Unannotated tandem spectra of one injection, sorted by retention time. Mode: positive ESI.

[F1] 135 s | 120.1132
100.0768 [73] / 105.0710 [100] / 118.1059 [82]

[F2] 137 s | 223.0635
97.9538 [70] / 131.0014 [78] / 132.9837 [85]
167.0695 [69] / 181.1283 [83] / 182.9487 [81]
183.8651 [11] / 197.9496 [56] / 202.0530 [100]
204.9145 [94] / 205.0513 [70] / 205.0798 [78]
205.1140 [59] / 211.0535 [94]

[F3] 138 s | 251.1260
95.0837 [22] / 111.9717 [18] / 134.0806 [18]
135.1196 [19] / 153.0611 [20] / 158.9569 [15]
175.9932 [16] / 179.0798 [20] / 187.1475 [16]
192.0719 [19] / 219.0643 [16] / 221.0275 [25]
249.1466 [17] / 251.1253 [100]

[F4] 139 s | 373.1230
114.0493 [100] / 123.0422 [72] / 154.0426 [60]
173.0200 [51] / 261.0161 [81] / 267.7889 [58]
297.0223 [87] / 314.9556 [43] / 316.9896 [89]
332.0531 [66] / 332.8805 [62] / 348.0749 [64]
371.0652 [60] / 371.1496 [68]

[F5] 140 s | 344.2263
125.0570 [24] / 185.0805 [100] / 214.1111 [30]
253.2172 [27] / 261.1608 [29] / 267.2258 [29]
285.1250 [28] / 298.0865 [27] / 326.2977 [26]
327.1964 [49] / 337.1167 [30] / 341.1517 [34]
342.2038 [27] / 344.2242 [28]

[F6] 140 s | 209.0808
113.9665 [46] / 115.9552 [74] / 125.1372 [59]
125.9824 [77] / 141.0619 [70] / 148.0966 [69]
150.9315 [41] / 150.9829 [72] / 166.9719 [74]
190.9704 [61] / 194.0575 [100] / 202.9793 [57]
207.1041 [72]

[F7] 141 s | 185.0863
114.9608 [40] / 139.0388 [70] / 141.9589 [100]
142.9806 [29] / 145.9293 [37] / 152.9628 [28]
153.0883 [33] / 154.0600 [33] / 156.0773 [30]
161.9469 [31] / 178.9841 [29] / 179.0746 [38]
183.0970 [43] / 185.0852 [30]

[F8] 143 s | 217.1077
93.0340 [40] / 129.9784 [17] / 152.0779 [24]
168.9889 [22] / 174.9915 [34] / 176.9345 [31]
182.1207 [37] / 184.9598 [32] / 187.9244 [42]
215.0798 [50] / 215.1265 [35] / 217.1066 [100]

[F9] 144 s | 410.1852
230.1227 [92] / 236.9134 [70] / 264.0925 [100]
281.1376 [57] / 284.9041 [83] / 288.8783 [59]
296.0423 [72] / 331.6653 [57] / 342.0751 [62]
347.9933 [94] / 351.0293 [81] / 369.2084 [74]
386.1238 [85] / 391.1022 [100]

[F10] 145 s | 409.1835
132.1018 [40] / 136.9745 [45] / 196.0393 [46]
210.1152 [42] / 219.0529 [43] / 251.0497 [34]
298.2071 [41] / 335.9962 [50] / 339.2287 [38]
363.3167 [43] / 382.2273 [47] / 391.1931 [41]
407.3371 [35] / 409.1870 [100]

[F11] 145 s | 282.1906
123.1174 [32] / 130.9970 [35] / 223.0948 [42]
235.1707 [52] / 239.0596 [44] / 253.0782 [35]
260.9746 [36] / 263.2008 [38] / 265.1837 [56]
265.2624 [42] / 266.1796 [35] / 269.7337 [35]
280.2609 [54] / 282.1915 [100]

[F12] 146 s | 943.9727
238.1187 [87] / 291.0912 [65] / 292.8527 [67]
410.0122 [69] / 411.9205 [75] / 412.7691 [71]
423.1438 [100] / 502.9852 [73] / 575.1127 [83]
827.1183 [90] / 851.1052 [77] / 857.6727 [81]
869.1106 [81] / 933.1669 [100]

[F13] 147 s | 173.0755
114.0876 [31] / 130.0148 [48] / 132.9402 [30]
145.9225 [22] / 152.9726 [37] / 155.0298 [57]
173.0765 [100]

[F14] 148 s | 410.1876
126.9468 [78] / 238.1646 [62] / 239.0869 [62]
268.1341 [97] / 291.0802 [67] / 316.2069 [78]
323.9436 [67] / 329.9602 [79] / 347.4104 [70]
347.9188 [86] / 348.9850 [89] / 356.7983 [75]
370.0498 [70] / 410.1933 [100]

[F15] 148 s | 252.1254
139.9153 [39] / 159.0674 [59] / 166.8641 [35]
191.1050 [53] / 201.0076 [44] / 205.0484 [33]
208.9884 [28] / 209.9418 [40] / 232.0761 [32]
234.1187 [36] / 242.9395 [37] / 245.1313 [50]
250.0696 [44] / 252.1287 [100]

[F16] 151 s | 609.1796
97.0264 [43] / 123.0465 [32] / 203.1152 [37]
267.3266 [32] / 275.1004 [45] / 284.0714 [31]
284.9341 [43] / 313.2061 [49] / 353.2025 [35]
360.9189 [36] / 395.0397 [35] / 493.7219 [38]
517.8577 [33] / 609.1833 [100]

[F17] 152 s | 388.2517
137.0629 [17] / 181.0588 [22] / 207.1428 [16]
208.1398 [16] / 221.1401 [28] / 237.0421 [22]
241.9915 [16] / 255.2799 [16] / 301.0730 [15]
304.2583 [15] / 337.0255 [17] / 371.2297 [100]
372.2319 [45] / 388.2462 [15]

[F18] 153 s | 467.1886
117.0895 [11] / 210.9612 [14] / 291.0167 [12]
323.2244 [13] / 336.1128 [13] / 339.2066 [14]
371.8249 [15] / 384.8931 [14] / 385.1977 [12]
391.3426 [15] / 402.1162 [14] / 424.1762 [16]
438.0598 [14] / 467.1891 [100]

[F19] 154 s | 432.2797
133.0863 [66] / 145.0584 [47] / 176.9875 [46]
189.0502 [45] / 285.1696 [48] / 288.1111 [55]
303.0966 [44] / 304.0987 [46] / 363.2066 [52]
371.2309 [49] / 377.2593 [53] / 411.6662 [56]
415.2509 [100] / 429.2615 [53]

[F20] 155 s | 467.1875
126.0248 [15] / 151.0440 [13] / 164.9797 [15]
281.1310 [14] / 313.0831 [12] / 330.8105 [12]
351.1002 [15] / 360.1144 [12] / 367.1845 [11]
382.2193 [16] / 425.1439 [13] / 425.6652 [14]
449.8127 [13] / 467.1900 [100]

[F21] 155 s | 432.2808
138.0666 [39] / 167.0388 [37] / 221.1342 [39]
239.0132 [38] / 268.0562 [40] / 276.0025 [35]
310.3039 [36] / 313.2028 [45] / 319.0482 [36]
325.1791 [40] / 353.2289 [38] / 392.1302 [39]
415.2497 [100] / 417.2597 [80]

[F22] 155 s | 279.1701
133.0044 [62] / 137.0839 [56] / 142.9282 [46]
176.9981 [37] / 225.1863 [41] / 228.9980 [13]
232.0710 [75] / 233.0482 [48] / 243.1476 [38]
244.7235 [26] / 277.1065 [100]

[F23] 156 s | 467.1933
116.0194 [16] / 145.0991 [12] / 157.0060 [11]
170.8879 [18] / 180.0960 [18] / 275.9958 [14]
297.2659 [10] / 359.1368 [13] / 365.2688 [15]
376.9731 [7] / 406.1527 [10] / 421.0054 [9]
465.1743 [12] / 467.1909 [100]

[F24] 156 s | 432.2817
188.9543 [19] / 197.0379 [22] / 201.1263 [22]
215.1119 [29] / 223.1511 [18] / 225.8437 [23]
261.1480 [31] / 272.1411 [27] / 343.9843 [21]
393.2304 [20] / 415.2564 [56] / 415.2959 [23]
417.2083 [20] / 432.2800 [100]

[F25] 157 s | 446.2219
183.0081 [18] / 183.0485 [25] / 193.0911 [19]
199.1029 [20] / 240.2270 [20] / 255.9576 [25]
263.7239 [21] / 265.1421 [100] / 266.1414 [36]
271.0981 [21] / 350.1685 [24] / 355.0002 [19]
375.1978 [19] / 404.4099 [21]

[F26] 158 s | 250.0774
99.9832 [84] / 122.9781 [100] / 177.0721 [50]
178.9254 [41] / 182.1582 [38] / 195.9917 [21]
203.8704 [79] / 209.0748 [55] / 209.9649 [75]
232.0739 [96] / 232.1285 [59] / 235.1155 [66]
243.8586 [27] / 247.0576 [61]

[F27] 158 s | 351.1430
159.0950 [54] / 167.0335 [45] / 231.7405 [58]
240.1189 [46] / 254.9206 [52] / 274.0222 [53]
280.9606 [60] / 287.0612 [48] / 305.0536 [49]
309.9742 [63] / 329.1727 [44] / 336.1490 [45]
349.1636 [40] / 351.1412 [100]

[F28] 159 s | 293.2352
123.1172 [21] / 135.0826 [20] / 140.8987 [24]
158.1150 [20] / 160.1314 [100] / 161.0606 [20]
184.1405 [31] / 201.1939 [21] / 202.1068 [24]
205.0627 [21] / 213.8207 [27] / 231.1078 [26]
273.2135 [26] / 291.1219 [22]

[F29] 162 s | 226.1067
95.0818 [46] / 115.0013 [62] / 148.9843 [59]
153.0119 [54] / 153.0932 [75] / 157.9975 [54]
165.0845 [48] / 171.1273 [59] / 182.9865 [77]
185.9924 [100] / 188.9543 [43] / 200.9655 [59]
204.9659 [43] / 209.1612 [67]

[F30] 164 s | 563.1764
113.9748 [100] / 250.8633 [77] / 251.1250 [85]
260.1004 [75] / 277.0016 [83] / 277.1076 [81]
309.1373 [85] / 427.1730 [94] / 473.1312 [81]
489.0720 [73] / 505.5857 [85] / 523.1425 [85]
532.6853 [87] / 560.7468 [87]

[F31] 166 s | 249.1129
116.0601 [10] / 128.0614 [12] / 130.0737 [11]
131.9758 [10] / 132.0604 [14] / 147.1172 [10]
171.0575 [11] / 191.0693 [13] / 203.0783 [12]
207.1312 [13] / 222.9578 [12] / 225.1413 [11]
232.0775 [14] / 249.1141 [100]

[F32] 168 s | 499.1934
151.0390 [19] / 153.0513 [17] / 170.0460 [20]
181.0506 [17] / 270.8458 [20] / 279.2088 [17]
292.0698 [20] / 296.0353 [18] / 317.1101 [21]
322.3196 [20] / 330.0435 [17] / 381.3597 [19]
423.0576 [19] / 499.1941 [100]

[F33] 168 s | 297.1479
98.9748 [43] / 133.1031 [46] / 165.0640 [48]
168.9733 [43] / 183.1400 [47] / 203.0897 [55]
211.0719 [75] / 225.0806 [49] / 237.1063 [47]
241.0141 [41] / 241.0851 [57] / 249.0762 [48]
257.2475 [100] / 258.0824 [45]

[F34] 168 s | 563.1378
109.0367 [38] / 151.0415 [35] / 153.0390 [35]
182.0482 [38] / 255.0509 [45] / 289.1014 [40]
351.1224 [36] / 357.2008 [38] / 365.1241 [36]
430.0862 [46] / 505.2638 [47] / 560.1582 [41]
561.1541 [64] / 563.1401 [100]

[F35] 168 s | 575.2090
131.0834 [17] / 208.0746 [17] / 223.0767 [16]
229.1123 [18] / 259.0969 [19] / 291.1115 [17]
321.9195 [19] / 391.7517 [17] / 429.0385 [24]
472.1450 [18] / 496.1350 [18] / 500.3417 [18]
565.2614 [26] / 575.2175 [100]

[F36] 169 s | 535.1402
177.0218 [46] / 259.0649 [54] / 261.0676 [44]
270.1650 [52] / 325.0874 [51] / 333.9452 [44]
355.0827 [46] / 378.9811 [43] / 410.3748 [46]
434.2648 [48] / 472.4867 [51] / 473.8893 [55]
533.1203 [100] / 535.1375 [100]

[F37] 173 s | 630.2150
151.0364 [53] / 181.0478 [46] / 196.0082 [45]
290.6971 [52] / 307.0935 [42] / 315.1212 [45]
317.1203 [39] / 342.0083 [44] / 342.2070 [57]
357.0537 [40] / 536.2822 [39] / 570.4869 [56]
580.1866 [46] / 630.2111 [100]

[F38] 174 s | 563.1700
133.0869 [45] / 167.0745 [65] / 335.0950 [50]
354.1117 [51] / 365.0876 [52] / 395.1659 [47]
438.1047 [50] / 447.0010 [59] / 493.5932 [55]
505.1179 [57] / 515.1541 [100] / 547.3401 [64]
549.8759 [52] / 561.1566 [56]

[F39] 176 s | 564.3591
133.0837 [33] / 150.8385 [23] / 221.1439 [44]
279.1255 [25] / 282.1426 [26] / 309.1968 [22]
325.1087 [23] / 376.3780 [26] / 397.2498 [39]
442.2846 [26] / 472.0193 [23] / 547.3348 [100]
548.3361 [70] / 564.3597 [74]

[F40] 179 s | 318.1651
102.0976 [41] / 167.0725 [29] / 169.0949 [37]
201.0049 [34] / 207.0339 [32] / 246.9670 [32]
248.9852 [32] / 257.0923 [31] / 271.0522 [32]
295.7786 [32] / 297.0977 [39] / 299.1319 [40]
307.1706 [35] / 318.1623 [100]

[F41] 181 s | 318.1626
124.0176 [13] / 134.0646 [17] / 160.0655 [13]
211.0651 [13] / 237.1064 [15] / 259.1162 [13]
286.0540 [15] / 297.1047 [16] / 299.0864 [13]
307.6757 [15] / 308.1760 [13] / 315.6600 [19]
316.2284 [14] / 318.1652 [100]

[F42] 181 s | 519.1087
181.1016 [13] / 227.9241 [15] / 268.0984 [14]
308.1725 [13] / 310.0865 [11] / 354.0709 [15]
383.1964 [11] / 390.9212 [18] / 442.9716 [15]
454.0305 [12] / 489.4818 [18] / 499.3096 [12]
517.2106 [14] / 519.1112 [100]

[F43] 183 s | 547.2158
75.0265 [13] / 128.0390 [10] / 203.0897 [10]
225.0831 [11] / 366.6849 [15] / 369.1394 [12]
390.0519 [16] / 477.0614 [11] / 478.9977 [10]
489.1075 [14] / 528.1846 [12] / 543.8033 [17]
545.1987 [17] / 547.2139 [100]

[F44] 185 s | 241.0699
143.0900 [10] / 151.0758 [13] / 159.0653 [12]
160.0705 [15] / 179.0692 [9] / 180.0800 [12]
181.0510 [44] / 182.0482 [18] / 192.0858 [16]
203.1068 [5] / 221.1194 [11] / 221.1460 [10]
223.1303 [10] / 241.0694 [100]

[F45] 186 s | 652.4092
177.1161 [26] / 181.0426 [15] / 207.0253 [17]
216.0468 [14] / 219.1263 [16] / 310.1530 [18]
477.7441 [18] / 479.1501 [18] / 545.6380 [19]
618.1451 [17] / 635.3873 [68] / 636.3759 [15]
637.3802 [15] / 652.4172 [100]

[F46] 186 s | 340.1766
133.1031 [13] / 154.0945 [13] / 158.9369 [14]
166.0935 [14] / 181.0544 [17] / 188.0990 [19]
232.1260 [14] / 254.1396 [13] / 278.2120 [14]
329.1898 [28] / 329.6825 [19] / 337.6922 [17]
338.1730 [20] / 340.1772 [100]

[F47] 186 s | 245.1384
112.9891 [42] / 123.0399 [43] / 124.9546 [55]
124.9902 [40] / 158.9896 [32] / 159.0649 [41]
161.0944 [46] / 171.0961 [37] / 172.1023 [27]
182.9596 [38] / 183.0996 [34] / 225.0249 [30]
227.1304 [78] / 245.1367 [100]

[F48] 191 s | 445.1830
163.0808 [12] / 209.0231 [9] / 226.0890 [9]
259.0938 [9] / 288.1413 [9] / 303.0653 [11]
320.9670 [9] / 345.1997 [9] / 349.0968 [10]
367.2073 [9] / 377.1316 [9] / 399.0729 [8]
424.1514 [9] / 445.1790 [100]

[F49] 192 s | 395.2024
121.0985 [13] / 133.0847 [13] / 167.0644 [15]
206.1158 [14] / 210.9553 [12] / 213.0968 [12]
277.1012 [19] / 277.9666 [15] / 293.0707 [15]
392.6820 [14] / 393.1436 [19] / 393.1871 [31]
393.2358 [14] / 395.2061 [100]

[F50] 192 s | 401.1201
137.0652 [28] / 198.0505 [25] / 211.0948 [35]
249.1486 [25] / 307.1010 [30] / 322.0839 [24]
348.1158 [30] / 353.1129 [24] / 362.2096 [26]
365.1585 [26] / 380.8431 [24] / 393.2146 [25]
396.8298 [26] / 401.1192 [100]

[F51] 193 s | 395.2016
178.1145 [67] / 207.1056 [67] / 221.0780 [69]
237.1157 [100] / 239.2349 [75] / 240.1315 [98]
293.0266 [67] / 305.9756 [73] / 307.2510 [86]
319.1976 [63] / 329.1838 [65] / 332.1767 [94]
343.9476 [90] / 393.1943 [92]

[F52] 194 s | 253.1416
102.0535 [20] / 153.0908 [24] / 193.1576 [8]
198.9675 [22] / 209.9420 [21] / 212.0639 [38]
213.0184 [9] / 219.2089 [18] / 221.0662 [27]
237.1095 [24] / 244.2195 [7] / 251.0811 [27]
251.1379 [21] / 253.1403 [100]

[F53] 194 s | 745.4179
171.1508 [22] / 189.0254 [20] / 233.0907 [18]
264.8789 [17] / 383.2080 [20] / 499.1495 [18]
555.4863 [20] / 635.3535 [18] / 677.9611 [18]
686.0115 [20] / 728.0656 [20] / 742.2357 [17]
742.4658 [17] / 745.4152 [100]

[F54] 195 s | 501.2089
124.8724 [24] / 163.8416 [22] / 166.7970 [26]
222.0258 [23] / 234.0823 [27] / 265.1964 [22]
293.1286 [19] / 344.9927 [19] / 357.1106 [25]
366.1707 [20] / 425.1068 [21] / 443.0846 [25]
496.1218 [19] / 501.2041 [100]

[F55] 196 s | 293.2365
102.0936 [20] / 123.8448 [27] / 140.1061 [19]
142.1274 [24] / 160.1329 [100] / 161.1373 [28]
165.0563 [27] / 177.0112 [31] / 204.0409 [21]
209.9909 [21] / 228.0953 [23] / 233.1605 [23]
250.0288 [20] / 291.1274 [23]

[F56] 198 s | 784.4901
135.0041 [17] / 162.0279 [19] / 221.0514 [19]
221.1431 [21] / 354.2171 [18] / 459.0270 [18]
519.1815 [18] / 529.1734 [22] / 677.1947 [20]
694.5449 [18] / 709.0959 [20] / 767.4926 [21]
776.9858 [25] / 784.4854 [100]

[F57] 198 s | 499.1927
132.1176 [6] / 153.0931 [6] / 181.0567 [5]
185.0815 [5] / 186.9489 [6] / 271.1112 [6]
344.9150 [5] / 425.1888 [5] / 459.7561 [5]
471.2554 [7] / 481.2736 [7] / 497.1785 [5]
497.2675 [7] / 499.1930 [100]

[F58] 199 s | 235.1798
120.0931 [36] / 123.0775 [30] / 141.0878 [37]
147.1173 [36] / 162.1266 [33] / 167.0335 [30]
175.1509 [100] / 183.0080 [30] / 193.9936 [36]
195.1345 [30] / 197.0491 [39] / 216.8813 [30]
233.1180 [35] / 233.1545 [36]

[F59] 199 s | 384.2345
105.0689 [56] / 120.0604 [52] / 133.0870 [100]
147.9222 [54] / 155.0942 [70] / 177.1012 [53]
197.1217 [57] / 221.1371 [59] / 258.0824 [83]
329.0789 [68] / 332.1293 [74] / 339.1770 [54]
363.1153 [69] / 384.2383 [57]

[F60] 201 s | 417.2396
133.0881 [97] / 162.0733 [58] / 175.1046 [48]
188.1029 [45] / 191.2371 [53] / 210.1235 [50]
221.1399 [83] / 254.1497 [44] / 296.1995 [45]
337.2297 [54] / 374.1074 [43] / 406.2535 [100]
407.2440 [53] / 407.7462 [48]

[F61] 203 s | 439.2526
133.0867 [33] / 177.1088 [13] / 188.1013 [15]
221.1373 [39] / 233.0753 [14] / 254.1451 [26]
265.1642 [15] / 276.1568 [18] / 417.2397 [13]
428.2690 [22] / 428.7728 [18] / 436.7704 [24]
437.2759 [22] / 439.2521 [100]

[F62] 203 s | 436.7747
133.0865 [87] / 177.1114 [59] / 210.1147 [56]
221.1382 [80] / 232.1301 [54] / 254.1380 [89]
276.1547 [87] / 298.1721 [98] / 396.2271 [53]
417.1694 [54] / 428.2599 [99] / 428.7565 [92]
435.1732 [54] / 436.7710 [100]

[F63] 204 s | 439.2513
116.0729 [41] / 133.0854 [66] / 166.0909 [42]
210.1259 [53] / 254.1410 [68] / 259.0872 [40]
267.0240 [40] / 296.1858 [40] / 298.1550 [42]
364.7057 [46] / 406.2647 [48] / 428.7669 [39]
437.2528 [93] / 439.2467 [100]

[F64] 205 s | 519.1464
190.0472 [24] / 219.0702 [24] / 292.9989 [22]
340.9714 [22] / 396.9048 [21] / 402.0997 [32]
411.1328 [22] / 431.0729 [21] / 446.1938 [26]
456.8842 [23] / 480.4926 [23] / 498.4913 [28]
517.2690 [22] / 519.1442 [100]

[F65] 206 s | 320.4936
107.0528 [59] / 157.0882 [56] / 175.0862 [100]
189.0363 [79] / 205.0881 [90] / 219.1409 [56]
232.9569 [66] / 263.1165 [44] / 277.2071 [59]
279.2220 [59] / 287.8372 [69] / 300.1373 [69]
303.1136 [48] / 318.1993 [67]

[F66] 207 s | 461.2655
124.0818 [19] / 133.0854 [52] / 155.0990 [26]
166.0868 [21] / 177.1170 [22] / 188.1043 [44]
221.1353 [19] / 232.1306 [24] / 243.1609 [22]
326.1501 [22] / 417.2358 [19] / 450.2704 [21]
458.7883 [45] / 461.2661 [100]

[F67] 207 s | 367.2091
196.1978 [24] / 205.1282 [27] / 234.9598 [22]
286.0471 [30] / 294.1343 [23] / 309.1656 [23]
309.3122 [26] / 322.0479 [23] / 328.7646 [27]
333.2035 [25] / 350.2054 [24] / 351.2079 [24]
365.1909 [55] / 367.2085 [100]

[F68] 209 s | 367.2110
103.8930 [25] / 197.0740 [27] / 221.2581 [27]
234.1337 [32] / 251.1245 [25] / 267.0694 [25]
298.0827 [32] / 309.1846 [39] / 310.3069 [28]
324.2120 [27] / 336.0903 [35] / 349.1855 [25]
365.1776 [25] / 367.2085 [100]

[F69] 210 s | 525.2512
132.8573 [63] / 281.1471 [53] / 309.1860 [65]
381.1843 [51] / 431.1138 [51] / 443.1509 [69]
478.1002 [53] / 494.2717 [52] / 494.7635 [59]
495.3070 [64] / 504.3330 [58] / 509.1759 [58]
521.7864 [56] / 523.2808 [100]

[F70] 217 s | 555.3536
154.0919 [48] / 232.1284 [52] / 256.9518 [46]
265.1444 [47] / 267.1573 [53] / 283.0962 [52]
331.1180 [57] / 400.1626 [57] / 453.8733 [48]
498.1015 [53] / 526.5072 [100] / 546.8372 [71]
552.1747 [46] / 552.2848 [56]

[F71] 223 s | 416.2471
133.0856 [74] / 144.0806 [31] / 155.0981 [44]
190.0593 [54] / 199.1192 [31] / 205.0868 [44]
217.0854 [54] / 221.1325 [100] / 235.7996 [40]
265.1069 [84] / 307.1008 [44] / 309.1829 [34]
330.1096 [31] / 401.1599 [31]

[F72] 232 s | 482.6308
102.0667 [39] / 133.0858 [60] / 177.0695 [22]
177.1106 [87] / 199.1263 [43] / 207.7906 [24]
221.1395 [100] / 243.1501 [49] / 254.1436 [52]
265.1639 [41] / 276.1552 [46] / 320.1652 [23]
403.1023 [25] / 476.9527 [32]

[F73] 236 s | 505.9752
87.0429 [52] / 102.0655 [50] / 161.0566 [51]
168.1053 [55] / 177.1132 [100] / 199.1190 [60]
221.1374 [66] / 235.1676 [49] / 243.1501 [62]
265.1609 [55] / 407.0718 [52] / 483.5210 [55]
486.3389 [60] / 504.3073 [50]

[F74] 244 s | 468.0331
124.0793 [37] / 133.0849 [89] / 145.1257 [20]
146.0920 [30] / 155.0989 [100] / 166.0912 [24]
177.1111 [67] / 178.1121 [25] / 199.1253 [59]
221.1381 [29] / 243.1529 [26] / 254.1420 [29]
265.1677 [23] / 353.2159 [23]

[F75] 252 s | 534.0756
124.0781 [100] / 133.0857 [53] / 177.1158 [90]
199.1283 [69] / 221.1384 [62] / 241.1409 [37]
309.1306 [40] / 389.2507 [38] / 401.7410 [38]
419.2677 [37] / 527.3076 [38] / 528.5462 [37]
531.2932 [40] / 532.0934 [47]

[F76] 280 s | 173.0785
115.0353 [32] / 120.1082 [38] / 125.1303 [33]
130.9658 [32] / 132.0110 [48] / 133.9239 [29]
141.0333 [48] / 142.0443 [48] / 142.9970 [37]
145.9632 [47] / 153.9387 [41] / 158.1199 [28]
171.1157 [33] / 173.0780 [100]

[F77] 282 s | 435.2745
133.0824 [58] / 143.8934 [55] / 149.0401 [51]
155.1018 [63] / 177.1198 [67] / 213.1171 [52]
221.1311 [48] / 317.1208 [47] / 356.0696 [51]
369.9696 [65] / 375.1939 [49] / 413.2300 [47]
429.7231 [51] / 433.2675 [100]

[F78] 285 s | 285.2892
129.1313 [35] / 157.9901 [28] / 172.9782 [28]
188.0309 [22] / 193.9962 [27] / 198.0394 [19]
205.9702 [28] / 226.8918 [28] / 240.2325 [75]
241.2368 [12] / 244.9976 [22] / 263.1362 [32]
268.9922 [16] / 285.2857 [100]

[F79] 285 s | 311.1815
131.0038 [48] / 133.9679 [29] / 151.1517 [37]
169.0692 [55] / 183.8734 [27] / 218.9792 [27]
219.9964 [42] / 221.0840 [47] / 241.8461 [48]
263.9019 [37] / 296.1896 [32] / 308.8123 [34]
309.1443 [48] / 311.1841 [100]

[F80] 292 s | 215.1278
105.0506 [83] / 128.0255 [92] / 173.9820 [100]
194.0020 [81] / 195.9082 [92] / 213.1142 [32]

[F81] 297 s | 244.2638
89.0447 [10] / 141.9902 [12] / 146.1438 [11]
151.0049 [12] / 160.9631 [12] / 161.8708 [12]
169.1286 [14] / 186.0005 [12] / 189.1678 [14]
200.9711 [15] / 200.9909 [15] / 204.0751 [12]
235.7325 [16] / 244.2633 [100]

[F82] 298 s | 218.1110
128.9481 [71] / 146.9967 [89] / 155.0942 [100]
158.1176 [39] / 163.0072 [74] / 176.0224 [43]
176.9636 [72] / 185.1032 [59] / 194.9373 [75]
195.9946 [43] / 200.9909 [51]

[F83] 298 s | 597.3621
156.0847 [40] / 168.1104 [37] / 298.1759 [46]
314.9309 [42] / 388.8268 [52] / 409.8510 [36]
447.9363 [51] / 473.9718 [44] / 531.2032 [44]
578.0755 [42] / 594.3251 [40] / 594.9972 [39]
595.3424 [94] / 597.3666 [100]

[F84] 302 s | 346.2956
121.9607 [22] / 124.9392 [18] / 165.0846 [16]
175.0416 [14] / 192.0418 [17] / 227.2060 [27]
229.0131 [17] / 238.9949 [20] / 252.9325 [19]
265.9328 [20] / 274.1081 [17] / 293.2549 [22]
310.9283 [15] / 346.2993 [100]

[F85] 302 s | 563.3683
133.0871 [100] / 165.1818 [68] / 173.1301 [63]
207.8022 [68] / 210.1180 [72] / 221.1402 [79]
345.2073 [65] / 359.2162 [83] / 369.2009 [89]
378.9310 [73] / 427.2394 [65] / 429.4512 [77]
443.8938 [76] / 499.5323 [92]

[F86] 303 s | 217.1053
123.0445 [12] / 133.9333 [14] / 169.1267 [14]
215.0507 [10] / 217.1054 [100]

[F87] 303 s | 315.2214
103.0774 [41] / 110.9884 [43] / 161.0162 [94]
205.2511 [94] / 221.0337 [74] / 229.1065 [86]
236.1636 [65] / 245.0693 [76] / 254.0288 [71]
259.2061 [82] / 270.2437 [10] / 274.0389 [45]
294.9169 [100]

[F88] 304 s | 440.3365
244.2661 [39] / 249.1330 [39] / 278.9995 [44]
284.0483 [40] / 284.9748 [42] / 307.1290 [53]
335.9450 [65] / 388.2268 [45] / 397.1948 [49]
423.3487 [42] / 431.6770 [45] / 433.2289 [49]
438.2477 [53] / 440.3315 [100]

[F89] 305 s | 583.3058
102.0655 [47] / 129.0521 [41] / 155.1066 [38]
184.0704 [43] / 187.0959 [43] / 212.1340 [38]
369.7095 [39] / 411.0162 [38] / 508.9927 [48]
569.9745 [48] / 573.7532 [61] / 580.3538 [48]
581.3242 [43] / 583.3083 [100]

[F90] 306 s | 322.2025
94.1123 [46] / 107.0900 [52] / 123.0775 [43]
130.0420 [45] / 140.0402 [100] / 160.1310 [62]
201.1263 [44] / 259.0265 [62] / 270.1455 [69]
275.8041 [55] / 280.9441 [50] / 281.1609 [56]
298.9530 [65] / 307.2056 [52]

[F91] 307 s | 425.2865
109.1032 [54] / 140.0685 [73] / 161.0262 [70]
248.9790 [73] / 258.1113 [55] / 288.9189 [58]
300.1620 [59] / 301.1835 [54] / 348.0898 [70]
365.2193 [55] / 379.2524 [55] / 385.2131 [58]
423.2397 [100] / 425.2890 [72]

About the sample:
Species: Homo sapiens
Instrument: maXis
Study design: Skin swabs from many body sites of two healthy volunteers were analysed by LC-MS/MS to map the molecular composition of the skin surface in 3D. Beauty products used by the subjects and blanks are also included.
This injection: clinical group: healthy; method: electrospray ionization (positive), C18 reverse phase, maXis Impact; extract: ethanol-water (1:1); material: skin swab
Data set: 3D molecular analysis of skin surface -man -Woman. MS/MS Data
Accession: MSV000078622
